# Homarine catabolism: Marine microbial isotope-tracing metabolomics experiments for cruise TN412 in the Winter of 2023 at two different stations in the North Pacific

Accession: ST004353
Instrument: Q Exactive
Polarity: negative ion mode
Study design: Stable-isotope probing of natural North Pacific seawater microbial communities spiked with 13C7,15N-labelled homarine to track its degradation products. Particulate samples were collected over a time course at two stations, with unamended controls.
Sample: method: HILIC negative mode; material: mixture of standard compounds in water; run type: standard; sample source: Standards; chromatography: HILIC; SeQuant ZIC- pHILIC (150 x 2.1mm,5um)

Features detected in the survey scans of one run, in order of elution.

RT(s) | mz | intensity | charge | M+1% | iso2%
63 | 112.059 | 5.2e4 | - | - | -
63 | 219.088 | 5.2e4 | - | - | -
63 | 238.085 | 4.9e4 | - | - | -
63 | 153.030 | 4.8e4 | - | - | -
64 | 170.047 | 1.0e5 | - | - | -
64 | 226.074 | 8.0e4 | - | - | -
64 | 199.082 | 5.8e4 | - | - | -
64 | 203.057 | 5.5e4 | - | - | -
64 | 90.034 | 5.0e4 | - | - | -
64 | 227.069 | 4.8e4 | - | - | -
65 | 278.116 | 5.8e4 | - | - | -
66 | 96.032 | 6.3e4 | - | - | -
68 | 148.062 | 2.1e5 | - | - | -
68 | 201.089 | 1.6e5 | - | - | -
68 | 160.087 | 7.2e4 | - | - | -
68 | 240.100 | 7.0e4 | - | - | -
68 | 100.003 | 6.8e4 | - | - | -
68 | 154.087 | 5.0e4 | - | - | -
68 | 201.097 | 4.9e4 | - | - | -
68 | 115.029 | 1.9e5 | - | - | -
68 | 64.005 | 6.4e4 | - | - | -
69 | 108.047 | 4.8e4 | - | - | -
71 | 95.979 | 5.3e4 | - | - | -
72 | 168.077 | 5.5e4 | - | - | -
74 | 187.081 | 7.5e4 | - | - | -
74 | 141.066 | 7.4e4 | - | - | -
75 | 98.035 | 2.5e5 | - | - | -
75 | 151.062 | 1.8e5 | - | - | -
75 | 61.036 | 7.7e4 | - | - | -
75 | 217.084 | 6.1e4 | - | - | -
75 | 148.087 | 5.9e4 | - | - | -
75 | 128.034 | 5.2e4 | - | - | -
75 | 269.116 | 5.1e4 | - | - | -
76 | 146.965 | 9.6e4 | - | - | -
76 | 101.035 | 5.7e4 | - | - | -
76 | 101.980 | 5.0e4 | - | - | -
78 | 61.017 | 3.2e5 | - | - | -
78 | 545.102 | 1.2e5 | - | - | -
79 | 222.078 | 6.8e4 | - | - | -
79 | 184.007 | 6.5e4 | - | - | -
80 | 298.943 | 2.7e5 | - | - | -
80 | 168.049 | 9.9e4 | - | - | -
80 | 61.027 | 8.0e4 | - | - | -
80 | 212.131 | 5.1e4 | - | - | -
81 | 213.074 | 2.1e5 | - | - | -
81 | 239.068 | 8.5e4 | - | - | -
81 | 162.030 | 6.9e4 | - | - | -
82 | 145.059 | 7.3e4 | - | - | -
82 | 290.140 | 7.2e4 | - | - | -
82 | 120.043 | 7.0e4 | - | - | -
82 | 241.121 | 6.6e4 | - | - | -
82 | 546.826 | 6.3e4 | - | - | -
82 | 186.067 | 5.7e4 | - | - | -
82 | 282.111 | 5.6e4 | - | - | -
82 | 128.034 | 4.8e4 | - | - | -
83 | 108.056 | 5.3e5 | - | - | -
83 | 200.094 | 2.9e5 | 1 | 17 | -
83 | 111.019 | 2.5e5 | - | - | -
83 | 158.072 | 2.1e5 | - | - | -
83 | 84.019 | 2.0e5 | - | - | -
83 | 150.030 | 1.8e5 | - | - | -
83 | 147.030 | 1.6e5 | - | - | -
83 | 119.048 | 1.2e5 | - | - | -
83 | 159.031 | 1.1e5 | - | - | -
83 | 83.043 | 1.1e5 | - | - | -
83 | 154.061 | 9.2e4 | - | - | -
83 | 251.105 | 8.6e4 | - | - | -
83 | 152.082 | 8.4e4 | - | - | -
83 | 240.089 | 7.8e4 | - | - | -
83 | 93.020 | 6.5e4 | - | - | -
83 | 197.058 | 6.2e4 | - | - | -
83 | 112.059 | 5.8e4 | - | - | -
84 | 119.024 | 2.9e5 | - | - | -
84 | 173.046 | 2.8e5 | - | - | -
84 | 133.059 | 2.5e5 | - | - | -
84 | 184.062 | 2.4e5 | - | - | -
84 | 135.030 | 1.8e5 | - | - | -
84 | 134.059 | 1.6e5 | - | - | -
84 | 149.082 | 1.4e5 | - | - | -
84 | 149.054 | 9.5e4 | - | - | -
84 | 224.094 | 9.0e4 | - | - | -
84 | 180.077 | 8.5e4 | - | - | -
84 | 188.082 | 7.9e4 | - | - | -
84 | 185.046 | 7.7e4 | - | - | -
84 | 160.087 | 7.4e4 | - | - | -
84 | 226.110 | 7.2e4 | - | - | -
84 | 190.062 | 6.6e4 | - | - | -
84 | 226.085 | 6.6e4 | - | - | -
84 | 135.019 | 6.6e4 | - | - | -
84 | 85.003 | 6.4e4 | - | - | -
84 | 174.042 | 5.8e4 | - | - | -
84 | 270.112 | 5.8e4 | - | - | -
84 | 149.035 | 5.6e4 | - | - | -
85 | 89.013 | 4.3e5 | - | - | -
85 | 189.078 | 4.3e5 | 1 | 13 | -
85 | 185.083 | 2.8e5 | - | - | -
85 | 156.056 | 2.8e5 | 1 | 16 | 39
85 | 225.089 | 2.6e5 | - | - | -
85 | 196.062 | 1.7e5 | - | - | -
85 | 155.036 | 1.6e5 | - | - | -
85 | 228.089 | 1.6e5 | - | - | -
85 | 169.051 | 1.6e5 | - | - | -
85 | 199.073 | 1.5e5 | - | - | -
85 | 197.083 | 1.3e5 | - | - | -
85 | 255.100 | 1.1e5 | - | - | -
85 | 149.071 | 8.6e4 | - | - | -
85 | 151.023 | 8.4e4 | - | - | -
85 | 97.003 | 8.2e4 | - | - | -
85 | 192.089 | 7.7e4 | - | - | -
85 | 163.070 | 6.5e4 | - | - | -
85 | 64.005 | 6.2e4 | - | - | -
85 | 195.067 | 5.9e4 | - | - | -
85 | 178.081 | 5.4e4 | - | - | -
85 | 173.066 | 5.4e4 | - | - | -
86 | 93.008 | 4.9e5 | - | - | -
86 | 198.078 | 4.2e5 | - | - | -
86 | 119.060 | 3.9e5 | - | - | -
86 | 202.073 | 3.3e5 | - | - | -
86 | 190.073 | 3.3e5 | - | - | -
86 | 146.035 | 2.9e5 | - | - | -
86 | 210.078 | 2.7e5 | - | - | -
86 | 216.089 | 2.6e5 | - | - | -
86 | 183.067 | 2.3e5 | - | - | -
86 | 146.054 | 1.6e5 | - | - | -
86 | 239.105 | 1.5e5 | - | - | -
86 | 182.047 | 1.2e5 | - | - | -
86 | 108.032 | 9.2e4 | - | - | -
86 | 266.116 | 8.0e4 | - | - | -
86 | 199.098 | 7.5e4 | - | - | -
86 | 115.014 | 7.3e4 | - | - | -
86 | 126.066 | 6.9e4 | - | - | -
86 | 231.100 | 6.8e4 | - | - | -
86 | 207.088 | 6.6e4 | - | - | -
86 | 218.068 | 5.7e4 | - | - | -
86 | 238.085 | 5.6e4 | - | - | -
86 | 202.109 | 4.9e4 | - | - | -
87 | 144.964 | 4.7e5 | - | - | -
87 | 187.073 | 1.4e5 | - | - | -
87 | 264.101 | 6.4e4 | - | - | -
87 | 263.939 | 6.2e4 | - | - | -
87 | 140.965 | 5.1e4 | - | - | -
88 | 148.062 | 2.1e5 | - | - | -
88 | 94.040 | 1.8e5 | - | - | -
88 | 73.016 | 1.1e5 | - | - | -
88 | 147.056 | 1.1e5 | - | - | -
88 | 66.017 | 1.0e5 | - | - | -
88 | 265.937 | 9.4e4 | - | - | -
88 | 129.045 | 9.0e4 | - | - | -
88 | 257.116 | 9.0e4 | - | - | -
88 | 220.084 | 5.8e4 | - | - | -
88 | 199.170 | 5.1e4 | - | - | -
88 | 293.176 | 5.0e4 | - | - | -
89 | 172.062 | 4.6e5 | - | - | -
89 | 61.001 | 4.3e5 | - | - | -
89 | 213.089 | 3.0e5 | - | - | -
89 | 165.077 | 2.8e5 | - | - | -
89 | 110.043 | 2.6e5 | - | - | -
89 | 104.024 | 2.4e5 | - | - | -
89 | 79.029 | 2.3e5 | - | - | -
89 | 92.032 | 2.1e5 | - | - | -
89 | 191.093 | 1.9e5 | - | - | -
89 | 84.027 | 1.9e5 | - | - | -
89 | 413.077 | 1.5e5 | - | - | -
89 | 237.089 | 1.4e5 | - | - | -
89 | 218.105 | 1.3e5 | - | - | -
89 | 96.044 | 1.2e5 | - | - | -
89 | 217.084 | 8.7e4 | - | - | -
89 | 269.116 | 7.8e4 | - | - | -
89 | 184.007 | 6.2e4 | - | - | -
89 | 121.027 | 6.1e4 | - | - | -
89 | 145.059 | 5.4e4 | - | - | -
89 | 205.109 | 5.3e4 | - | - | -
89 | 267.100 | 5.0e4 | - | - | -
89 | 134.071 | 5.0e5 | - | - | -
89 | 168.077 | 5.9e4 | - | - | -
90 | 333.192 | 2.5e5 | - | - | -
90 | 235.121 | 1.0e5 | - | - | -
90 | 89.023 | 7.0e4 | - | - | -
90 | 180.958 | 5.8e4 | - | - | -
90 | 61.037 | 5.4e4 | - | - | -
90 | 69.016 | 5.0e4 | - | - | -
91 | 116.034 | 7.4e4 | - | - | -
91 | 61.027 | 6.9e4 | - | - | -
92 | 211.074 | 1.8e5 | - | - | -
92 | 230.105 | 1.6e5 | - | - | -
92 | 284.268 | 1.1e5 | - | - | -
92 | 278.116 | 6.3e4 | - | - | -
92 | 146.024 | 6.1e4 | - | - | -
92 | 153.030 | 5.3e4 | - | - | -
93 | 114.935 | 7.8e4 | - | - | -
93 | 146.965 | 5.2e4 | - | - | -
94 | 171.138 | 7.2e4 | - | - | -
94 | 123.038 | 5.1e4 | - | - | -
95 | 135.970 | 5.8e4 | - | - | -
95 | 199.082 | 5.3e4 | - | - | -
98 | 96.019 | 7.3e4 | - | - | -
99 | 165.040 | 3.0e5 | - | - | -
99 | 259.153 | 1.2e5 | - | - | -
99 | 61.005 | 6.0e4 | - | - | -
99 | 317.125 | 1.4e5 | - | - | -
99 | 80.916 | 1.0e5 | - | - | -
99 | 218.068 | 5.8e4 | - | - | -
100 | 116.927 | 5.4e5 | - | - | -
100 | 261.135 | 4.9e5 | 1 | 15 | -
100 | 214.109 | 8.0e4 | - | - | -
100 | 110.037 | 5.2e4 | - | - | -
101 | 146.965 | 7.5e4 | - | - | -
103 | 89.042 | 1.3e5 | - | - | -
105 | 147.084 | 1.3e5 | - | - | -
106 | 161.082 | 3.9e5 | - | - | -
106 | 61.115 | 2.1e5 | - | - | -
106 | 303.109 | 1.1e5 | - | - | -
106 | 64.005 | 9.6e4 | - | - | -
106 | 258.135 | 9.1e4 | - | - | -
106 | 100.003 | 7.2e4 | - | - | -
106 | 163.070 | 5.7e4 | - | - | -
106 | 239.140 | 5.3e4 | - | - | -
106 | 267.100 | 5.2e4 | - | - | -
106 | 85.003 | 4.9e4 | - | - | -
107 | 143.107 | 1.7e5 | - | - | -
107 | 213.074 | 1.5e5 | - | - | -
107 | 96.032 | 6.5e4 | - | - | -
108 | 123.963 | 5.0e4 | - | - | -
109 | 231.087 | 4.9e5 | 1 | 12 | -
109 | 303.034 | 2.6e5 | - | - | -
109 | 61.004 | 7.4e4 | - | - | -
109 | 177.041 | 6.7e4 | - | - | -
109 | 181.051 | 5.8e4 | - | - | -
110 | 121.040 | 4.4e5 | - | - | -
110 | 123.067 | 2.7e5 | - | - | -
110 | 160.062 | 2.4e5 | - | - | -
110 | 188.094 | 2.1e5 | - | - | -
110 | 94.029 | 2.0e5 | - | - | -
110 | 139.050 | 1.8e5 | - | - | -
110 | 137.071 | 1.4e5 | - | - | -
110 | 143.035 | 1.4e5 | - | - | -
110 | 151.023 | 1.2e5 | - | - | -
110 | 164.057 | 1.1e5 | - | - | -
110 | 164.065 | 1.1e5 | - | - | -
110 | 223.074 | 1.1e5 | - | - | -
110 | 205.073 | 1.0e5 | - | - | -
110 | 139.062 | 9.6e4 | - | - | -
110 | 217.084 | 9.0e4 | - | - | -
110 | 195.067 | 8.3e4 | - | - | -
110 | 151.070 | 7.6e4 | - | - | -
110 | 125.054 | 7.4e4 | - | - | -
110 | 160.087 | 7.2e4 | - | - | -
110 | 80.024 | 7.1e4 | - | - | -
110 | 114.935 | 6.9e4 | - | - | -
110 | 215.069 | 6.9e4 | - | - | -
110 | 226.085 | 6.8e4 | - | - | -
110 | 343.027 | 6.7e4 | - | - | -
110 | 226.110 | 6.5e4 | - | - | -
110 | 220.084 | 6.4e4 | - | - | -
110 | 170.072 | 6.1e4 | - | - | -
110 | 112.059 | 6.0e4 | - | - | -
110 | 217.073 | 6.0e4 | - | - | -
110 | 199.082 | 5.6e4 | - | - | -
110 | 157.012 | 5.6e4 | - | - | -
110 | 148.087 | 5.3e4 | - | - | -
111 | 173.083 | 5.1e5 | - | - | -
111 | 108.019 | 4.3e5 | - | - | -
111 | 116.024 | 4.3e5 | - | - | -
111 | 162.078 | 3.2e5 | - | - | -
111 | 160.051 | 3.0e5 | - | - | -
111 | 158.046 | 2.7e5 | - | - | -
111 | 117.020 | 2.2e5 | - | - | -
111 | 142.040 | 1.9e5 | - | - | -
111 | 188.057 | 1.8e5 | - | - | -
111 | 217.108 | 1.5e5 | - | - | -
111 | 120.019 | 1.5e5 | - | - | -
111 | 96.044 | 1.4e5 | - | - | -
111 | 189.089 | 1.1e5 | - | - | -
111 | 110.071 | 1.1e5 | - | - | -
111 | 179.093 | 9.8e4 | - | - | -
111 | 103.029 | 9.3e4 | - | - | -
111 | 257.116 | 9.1e4 | - | - | -
111 | 107.060 | 9.0e4 | - | - | -
111 | 193.073 | 9.0e4 | - | - | -
111 | 97.051 | 5.8e4 | - | - | -
111 | 106.016 | 5.4e4 | - | - | -
111 | 106.060 | 5.2e4 | - | - | -
111 | 218.068 | 5.8e4 | - | - | -
112 | 177.091 | 7.8e4 | - | - | -
112 | 131.070 | 7.2e4 | - | - | -
113 | 207.088 | 6.6e4 | - | - | -
113 | 202.109 | 5.5e4 | - | - | -
115 | 121.028 | 1.0e5 | - | - | -
115 | 273.098 | 5.5e4 | - | - | -
116 | 240.043 | 6.7e4 | - | - | -
116 | 83.032 | 6.6e4 | - | - | -
117 | 61.998 | 1.2e5 | - | - | -
117 | 244.119 | 9.8e4 | - | - | -
117 | 135.970 | 5.4e4 | - | - | -
118 | 129.091 | 1.2e5 | - | - | -
118 | 239.140 | 5.9e4 | - | - | -
118 | 151.039 | 5.9e4 | - | - | -
119 | 83.013 | 1.8e5 | - | - | -
119 | 157.086 | 6.4e4 | - | - | -
119 | 140.965 | 5.7e4 | - | - | -
120 | 367.883 | 6.1e4 | - | - | -
121 | 61.001 | 3.6e5 | - | - | -
121 | 68.995 | 1.4e5 | - | - | -
121 | 201.113 | 1.4e5 | - | - | -
121 | 347.886 | 5.2e4 | - | - | -
121 | 181.051 | 4.9e4 | - | - | -
121 | 146.024 | 4.9e4 | - | - | -
122 | 215.092 | 3.7e5 | - | - | -
122 | 217.072 | 2.9e5 | - | - | -
122 | 61.017 | 1.3e5 | - | - | -
123 | 99.008 | 4.5e5 | - | - | -
123 | 213.113 | 8.4e4 | - | - | -
124 | 114.935 | 5.2e4 | - | - | -
125 | 506.833 | 6.1e4 | - | - | -
125 | 184.007 | 6.0e4 | - | - | -
125 | 238.128 | 5.7e4 | - | - | -
127 | 127.058 | 5.1e5 | - | - | -
127 | 231.087 | 2.0e5 | - | - | -
127 | 159.048 | 5.7e4 | - | - | -
128 | 61.001 | 4.5e5 | - | - | -
129 | 102.055 | 1.3e5 | - | - | -
129 | 154.087 | 8.5e4 | - | - | -
130 | 99.019 | 4.7e5 | - | - | -
130 | 76.987 | 3.8e5 | - | - | -
130 | 114.019 | 3.6e5 | - | - | -
130 | 123.067 | 2.7e5 | - | - | -
130 | 287.078 | 2.6e5 | - | - | -
130 | 94.040 | 2.2e5 | - | - | -
130 | 199.073 | 2.1e5 | - | - | -
130 | 84.027 | 2.1e5 | - | - | -
130 | 204.089 | 2.0e5 | - | - | -
130 | 117.020 | 1.8e5 | - | - | -
130 | 94.004 | 1.6e5 | - | - | -
130 | 176.082 | 1.6e5 | - | - | -
130 | 239.105 | 1.5e5 | - | - | -
130 | 125.071 | 1.4e5 | - | - | -
130 | 134.054 | 1.3e5 | - | - | -
130 | 215.105 | 1.1e5 | - | - | -
130 | 123.030 | 1.0e5 | - | - | -
130 | 64.005 | 9.1e4 | - | - | -
130 | 141.066 | 8.8e4 | - | - | -
130 | 61.027 | 8.6e4 | - | - | -
130 | 107.060 | 8.6e4 | - | - | -
130 | 275.114 | 8.0e4 | - | - | -
130 | 126.030 | 7.7e4 | - | - | -
130 | 87.008 | 7.6e4 | - | - | -
130 | 115.014 | 6.8e4 | - | - | -
130 | 148.070 | 6.0e4 | - | - | -
130 | 123.038 | 5.8e4 | - | - | -
130 | 168.077 | 5.7e4 | - | - | -
130 | 145.983 | 5.7e4 | - | - | -
130 | 95.975 | 5.6e4 | - | - | -
130 | 83.032 | 5.6e4 | - | - | -
131 | 283.265 | 4.4e5 | - | - | -
132 | 191.071 | 1.8e5 | - | - | -
133 | 115.075 | 2.6e5 | - | - | -
133 | 74.990 | 2.2e5 | - | - | -
133 | 135.944 | 1.8e5 | - | - | -
133 | 96.019 | 6.4e4 | - | - | -
133 | 171.011 | 1.3e5 | - | - | -
133 | 92.021 | 1.1e5 | - | - | -
133 | 93.000 | 6.5e4 | - | - | -
133 | 93.017 | 6.3e4 | - | - | -
135 | 201.077 | 5.0e5 | - | - | -
135 | 123.044 | 9.1e4 | - | - | -
135 | 151.070 | 7.0e4 | - | - | -
135 | 252.101 | 7.0e4 | - | - | -
135 | 97.003 | 6.6e4 | - | - | -
135 | 82.048 | 5.9e4 | - | - | -
136 | 271.083 | 2.7e5 | - | - | -
136 | 206.082 | 2.4e5 | - | - | -
136 | 229.072 | 1.4e5 | - | - | -
136 | 206.046 | 9.3e4 | - | - | -
136 | 215.093 | 5.3e4 | - | - | -
137 | 83.013 | 4.1e5 | - | - | -
137 | 71.013 | 2.4e5 | - | - | -
137 | 269.067 | 2.2e5 | - | - | -
137 | 115.039 | 1.8e5 | - | - | -
137 | 80.916 | 1.5e5 | - | - | -
137 | 78.918 | 1.3e5 | - | - | -
137 | 129.055 | 7.1e4 | - | - | -
137 | 199.170 | 4.9e4 | - | - | -
138 | 90.970 | 1.2e5 | - | - | -
138 | 103.039 | 1.1e5 | - | - | -
138 | 135.970 | 1.0e5 | - | - | -
138 | 180.958 | 8.8e4 | - | - | -
138 | 123.964 | 6.5e4 | - | - | -
138 | 140.965 | 6.1e4 | - | - | -
138 | 170.996 | 5.8e4 | - | - | -
141 | 61.017 | 3.0e5 | - | - | -
141 | 63.999 | 7.8e4 | - | - | -
142 | 187.061 | 3.2e5 | - | - | -
142 | 68.995 | 8.5e4 | - | - | -
142 | 61.027 | 7.1e4 | - | - | -
143 | 61.017 | 3.8e5 | - | - | -
143 | 141.066 | 7.3e4 | - | - | -
143 | 61.036 | 5.9e4 | - | - | -
144 | 74.993 | 1.8e5 | - | - | -
144 | 169.098 | 1.6e5 | - | - | -
150 | 121.028 | 7.0e4 | - | - | -
